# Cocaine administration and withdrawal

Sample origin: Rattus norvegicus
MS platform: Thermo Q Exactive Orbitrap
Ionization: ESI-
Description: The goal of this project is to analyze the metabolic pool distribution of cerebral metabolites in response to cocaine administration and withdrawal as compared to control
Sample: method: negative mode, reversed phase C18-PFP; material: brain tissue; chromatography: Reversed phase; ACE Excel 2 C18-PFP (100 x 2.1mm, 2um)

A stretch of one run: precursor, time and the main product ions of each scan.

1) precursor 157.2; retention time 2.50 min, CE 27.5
(70.9;0.01)
(81.0;0.01)
(94.9;0.02)
(98.0;0.01)
(99.0;0.01)
(111.0;0.02)
(112.2;0.02)
(113.1;0.08)
(114.1;0.01)
(116.0;0.01)
(126.9;0.02)
(130.0;0.01)
(139.0;0.05)
(140.0;0.01)
(157.1;1.00)

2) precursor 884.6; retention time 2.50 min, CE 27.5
(312.2;0.02)
(715.7;0.03)
(747.9;0.02)
(755.8;0.03)
(764.6;0.39)
(765.6;0.07)
(769.5;0.02)
(770.6;0.02)
(773.6;1.00)
(774.5;0.17)
(865.6;0.12)
(866.2;0.05)
(866.9;0.06)

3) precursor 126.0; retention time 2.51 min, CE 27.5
(125.0;0.10)
(126.1;1.00)

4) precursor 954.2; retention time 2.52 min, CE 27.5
(452.4;0.04)
(663.0;0.03)
(718.6;0.04)
(831.4;0.06)
(840.1;0.06)
(840.8;0.06)
(879.1;0.05)
(888.3;0.10)
(889.1;0.04)
(896.7;0.13)
(897.6;0.08)
(904.6;0.02)
(927.4;0.04)
(928.2;0.16)
(936.3;1.00)
(937.1;0.86)
(938.1;0.09)

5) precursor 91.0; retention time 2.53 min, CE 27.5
(59.0;0.06)
(70.9;0.07)
(89.0;0.04)
(90.9;1.00)

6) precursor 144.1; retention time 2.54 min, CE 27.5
(99.0;0.01)
(124.9;0.02)
(144.0;1.00)

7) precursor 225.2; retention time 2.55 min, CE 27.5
(80.9;0.23)
(82.2;0.05)
(83.0;1.00)
(84.1;0.04)
(125.0;0.11)
(143.1;0.23)
(182.1;0.05)
(192.0;0.07)
(207.1;0.63)
(208.2;0.06)
(209.0;0.16)

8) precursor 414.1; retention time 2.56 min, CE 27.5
(190.0;0.18)
(251.1;0.06)
(293.1;0.03)
(294.2;0.04)
(323.2;0.04)
(334.1;0.03)
(338.1;0.04)
(341.1;0.56)
(342.2;0.09)
(352.3;0.07)
(353.1;0.33)
(354.1;0.05)
(355.3;0.08)
(370.1;0.10)
(378.1;0.03)
(396.4;0.49)
(397.1;1.00)
(398.2;0.10)

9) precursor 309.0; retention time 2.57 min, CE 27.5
(265.0;1.00)
(266.1;0.04)

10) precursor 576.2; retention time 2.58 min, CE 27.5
(354.2;0.03)
(355.2;0.02)
(414.1;0.04)
(497.1;0.02)
(500.2;0.04)
(502.9;0.03)
(517.2;0.04)
(559.0;1.00)
(560.1;0.07)

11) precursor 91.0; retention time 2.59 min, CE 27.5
(59.0;0.06)
(70.8;0.08)
(88.9;0.04)
(91.0;1.00)

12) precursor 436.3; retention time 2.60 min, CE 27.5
(341.1;0.08)
(360.1;0.06)
(363.0;0.02)
(377.0;0.05)
(419.1;1.00)
(420.2;0.20)
